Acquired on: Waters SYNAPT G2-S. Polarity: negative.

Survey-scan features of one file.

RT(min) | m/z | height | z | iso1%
8.90 | 719.538 | 6.1e2 | - | -
8.92 | 639.274 | 2.1e3 | - | -
8.92 | 564.329 | 1.9e3 | - | -
8.92 | 779.360 | 1.3e3 | - | -
8.92 | 451.085 | 1.3e3 | - | -
8.92 | 803.625 | 9.2e2 | - | -
8.92 | 586.278 | 8.8e2 | - | -
8.92 | 331.190 | 5.9e2 | - | -
8.92 | 114.934 | 5.4e2 | - | -
8.92 | 343.156 | 5.2e2 | - | -
8.94 | 831.592 | 4.4e3 | - | -
8.94 | 379.155 | 4.2e3 | 1 | 17
8.94 | 669.324 | 4.0e3 | - | -
8.94 | 611.341 | 3.0e3 | 1 | 53
8.94 | 774.536 | 1.9e3 | - | -
8.94 | 552.271 | 1.7e3 | - | -
8.94 | 503.289 | 1.4e3 | - | -
8.94 | 711.335 | 1.1e3 | - | -
8.94 | 277.208 | 7.9e2 | - | -
8.94 | 876.570 | 7.4e2 | - | -
8.94 | 790.592 | 5.8e2 | - | -
8.94 | 505.312 | 5.2e2 | - | -
8.95 | 280.184 | 3.9e3 | - | -
8.95 | 178.067 | 3.9e3 | 2 | 16
8.95 | 768.549 | 3.8e3 | - | -
8.95 | 750.538 | 3.3e3 | 1 | 35
8.95 | 277.254 | 3.1e3 | - | -
8.95 | 183.012 | 3.0e3 | - | -
8.95 | 469.294 | 2.8e3 | - | -
8.95 | 831.657 | 2.7e3 | - | -
8.95 | 566.287 | 2.2e3 | - | -
8.95 | 776.554 | 2.2e3 | - | -
8.95 | 289.183 | 1.6e3 | - | -
8.95 | 99.926 | 1.4e3 | - | -
8.95 | 951.544 | 1.2e3 | - | -
8.95 | 323.168 | 1.2e3 | - | -
8.95 | 687.334 | 1.2e3 | - | -
8.95 | 771.636 | 1.2e3 | - | -
8.95 | 845.673 | 1.0e3 | - | -
8.95 | 715.508 | 8.2e2 | - | -
8.95 | 738.506 | 8.1e2 | - | -
8.95 | 735.335 | 7.1e2 | - | -
8.95 | 832.507 | 6.7e2 | - | -
8.95 | 793.555 | 6.7e2 | - | -
8.95 | 798.655 | 6.4e2 | - | -
8.95 | 702.542 | 5.6e2 | - | -
8.97 | 857.671 | 2.7e3 | 1 | 58
8.97 | 566.248 | 1.9e3 | - | -
8.97 | 301.217 | 1.3e3 | - | -
8.97 | 752.556 | 1.3e3 | - | -
8.97 | 808.506 | 1.1e3 | - | -
8.97 | 748.566 | 9.2e2 | - | -
8.97 | 717.523 | 8.1e2 | - | -
8.97 | 831.501 | 6.9e2 | - | -
8.97 | 875.561 | 4.3e2 | - | -
9.00 | 524.301 | 1.6e3 | - | -
9.00 | 856.499 | 1.1e3 | - | -
9.00 | 861.430 | 8.1e2 | - | -
9.00 | 773.584 | 7.7e2 | - | -
9.00 | 928.527 | 6.5e2 | - | -
9.00 | 743.604 | 6.1e2 | - | -
9.00 | 1186.721 | 5.6e2 | - | -
9.02 | 647.318 | 1.8e3 | - | -
9.02 | 832.660 | 1.5e3 | - | -
9.02 | 793.375 | 1.4e3 | - | -
9.02 | 723.333 | 1.1e3 | - | -
9.02 | 829.403 | 9.0e2 | - | -
9.02 | 699.329 | 7.9e2 | - | -
9.02 | 995.499 | 7.0e2 | - | -
9.02 | 855.500 | 6.2e2 | - | -
9.02 | 857.426 | 5.8e2 | - | -
9.03 | 832.602 | 4.0e3 | 1 | 43
9.03 | 695.340 | 2.5e3 | 1 | 40
9.03 | 797.652 | 1.3e3 | - | -
9.03 | 850.475 | 7.2e2 | - | -
9.03 | 358.143 | 6.0e2 | - | -
9.05 | 953.534 | 3.5e3 | - | -
9.05 | 481.236 | 3.1e3 | - | -
9.05 | 883.442 | 2.5e3 | 1 | 66
9.05 | 590.249 | 2.1e3 | - | -
9.05 | 393.294 | 1.2e3 | - | -
9.05 | 859.407 | 1.0e3 | - | -
9.05 | 668.190 | 9.5e2 | - | -
9.05 | 715.572 | 9.3e2 | - | -
9.05 | 868.444 | 8.7e2 | - | -
9.05 | 955.541 | 8.2e2 | - | -
9.05 | 1026.468 | 7.2e2 | - | -
9.05 | 915.516 | 5.5e2 | - | -
9.05 | 745.500 | 4.7e2 | - | -
9.07 | 794.567 | 2.3e3 | - | -
9.07 | 746.563 | 8.3e2 | - | -
9.08 | 827.414 | 3.8e3 | 1 | 41
9.08 | 529.309 | 2.9e3 | - | -
9.08 | 357.141 | 2.8e3 | - | -
9.08 | 601.204 | 2.5e3 | - | -
9.08 | 801.401 | 1.9e3 | 1 | 42
9.08 | 457.236 | 1.4e3 | - | -
9.08 | 765.342 | 1.1e3 | - | -
9.08 | 304.236 | 9.9e2 | - | -
9.08 | 419.256 | 9.0e2 | - | -
9.08 | 869.430 | 7.9e2 | - | -
9.08 | 723.514 | 7.5e2 | - | -
9.08 | 652.308 | 6.3e2 | - | -
9.08 | 802.558 | 6.0e2 | - | -
9.10 | 455.316 | 3.9e3 | - | -
9.10 | 323.189 | 3.2e3 | - | -
9.10 | 335.188 | 1.7e3 | - | -
9.10 | 640.195 | 1.3e3 | - | -
9.10 | 821.368 | 9.4e2 | - | -
9.10 | 553.312 | 8.1e2 | - | -
9.10 | 857.390 | 7.9e2 | - | -
9.10 | 871.407 | 7.4e2 | - | -
9.10 | 979.498 | 7.2e2 | - | -
9.10 | 671.333 | 7.0e2 | - | -
9.10 | 915.431 | 6.7e2 | - | -
9.10 | 632.319 | 5.6e2 | - | -
9.10 | 567.349 | 4.6e2 | - | -
9.12 | 811.417 | 8.6e2 | - | -
9.12 | 829.395 | 8.5e2 | 1 | 73
9.12 | 749.350 | 7.5e2 | - | -
9.12 | 924.499 | 7.1e2 | - | -
9.14 | 721.398 | 2.9e3 | - | -
9.14 | 452.278 | 2.1e3 | - | -
9.14 | 533.287 | 2.0e3 | - | -
9.14 | 897.422 | 1.6e3 | 1 | 46
9.14 | 795.571 | 1.1e3 | 1 | 59
9.14 | 899.496 | 1.0e3 | - | -
9.14 | 847.525 | 9.2e2 | - | -
9.14 | 945.492 | 7.5e2 | - | -
9.14 | 851.489 | 5.0e2 | - | -
9.15 | 881.427 | 2.5e3 | 1 | 43
9.15 | 813.400 | 1.1e3 | - | -
9.15 | 862.441 | 7.7e2 | - | -
9.18 | 787.386 | 2.1e3 | 1 | 44
9.18 | 735.414 | 1.4e3 | - | -
9.18 | 899.436 | 1.0e3 | - | -
9.18 | 581.308 | 9.5e2 | - | -
9.20 | 471.311 | 3.7e3 | - | -
9.20 | 841.396 | 3.7e3 | 1 | 46
9.20 | 591.371 | 3.4e3 | - | -
9.20 | 855.412 | 2.8e3 | 1 | 40
9.20 | 583.196 | 1.6e3 | - | -
9.20 | 847.427 | 1.2e3 | - | -
9.20 | 853.398 | 1.1e3 | - | -
9.20 | 721.355 | 1.1e3 | - | -
9.20 | 466.306 | 7.6e2 | - | -
9.20 | 331.191 | 6.7e2 | - | -
9.20 | 335.225 | 6.2e2 | - | -
9.22 | 431.117 | 2.4e3 | 1 | 24
9.22 | 367.215 | 2.2e3 | - | -
9.22 | 902.517 | 2.2e3 | - | -
9.22 | 727.365 | 1.9e3 | 1 | 42
9.22 | 799.386 | 1.3e3 | - | -
9.22 | 379.122 | 1.1e3 | - | -
9.22 | 811.388 | 1.0e3 | - | -
9.22 | 832.515 | 7.8e2 | - | -
9.22 | 337.184 | 7.0e2 | - | -
9.23 | 546.282 | 3.6e3 | 1 | 38
9.23 | 391.125 | 2.2e3 | - | -
9.23 | 823.385 | 2.1e3 | - | -
9.23 | 925.492 | 1.4e3 | - | -
9.23 | 743.362 | 1.3e3 | - | -
9.23 | 745.375 | 1.1e3 | 1 | 64
9.23 | 376.177 | 1.0e3 | - | -
9.23 | 781.377 | 9.1e2 | - | -
9.23 | 755.357 | 8.8e2 | - | -
9.23 | 785.370 | 8.4e2 | - | -
9.23 | 907.475 | 8.1e2 | - | -
9.25 | 496.268 | 2.5e3 | - | -
9.25 | 839.415 | 1.4e3 | - | -
9.25 | 783.389 | 1.4e3 | - | -
9.25 | 1199.733 | 1.1e3 | - | -
9.25 | 1136.890 | 6.5e2 | - | -
9.27 | 1178.882 | 3.0e3 | - | -
9.27 | 711.370 | 1.9e3 | - | -
9.27 | 795.391 | 1.7e3 | 1 | 47
9.27 | 639.372 | 1.6e3 | 1 | 46
9.27 | 866.460 | 1.4e3 | - | -
9.27 | 703.355 | 1.2e3 | - | -
9.27 | 903.522 | 1.1e3 | - | -
9.27 | 592.375 | 1.1e3 | - | -
9.27 | 495.272 | 9.8e2 | - | -
9.27 | 699.336 | 9.8e2 | - | -
9.27 | 850.437 | 8.9e2 | - | -
9.27 | 737.382 | 8.5e2 | - | -
9.27 | 735.332 | 8.1e2 | - | -
9.27 | 746.561 | 6.4e2 | - | -
9.29 | 585.303 | 3.9e3 | - | -
9.29 | 865.432 | 3.6e3 | 1 | 55
9.29 | 914.548 | 2.7e3 | - | -
9.29 | 810.408 | 2.6e3 | - | -
9.29 | 1150.857 | 2.5e3 | - | -
9.29 | 506.288 | 2.0e3 | - | -
9.29 | 691.456 | 1.9e3 | - | -
9.29 | 898.487 | 1.4e3 | - | -
9.29 | 926.514 | 1.4e3 | - | -
9.29 | 194.906 | 1.3e3 | - | -
9.29 | 797.406 | 1.1e3 | - | -
9.29 | 741.524 | 1.0e3 | - | -
9.29 | 1076.788 | 1.0e3 | - | -
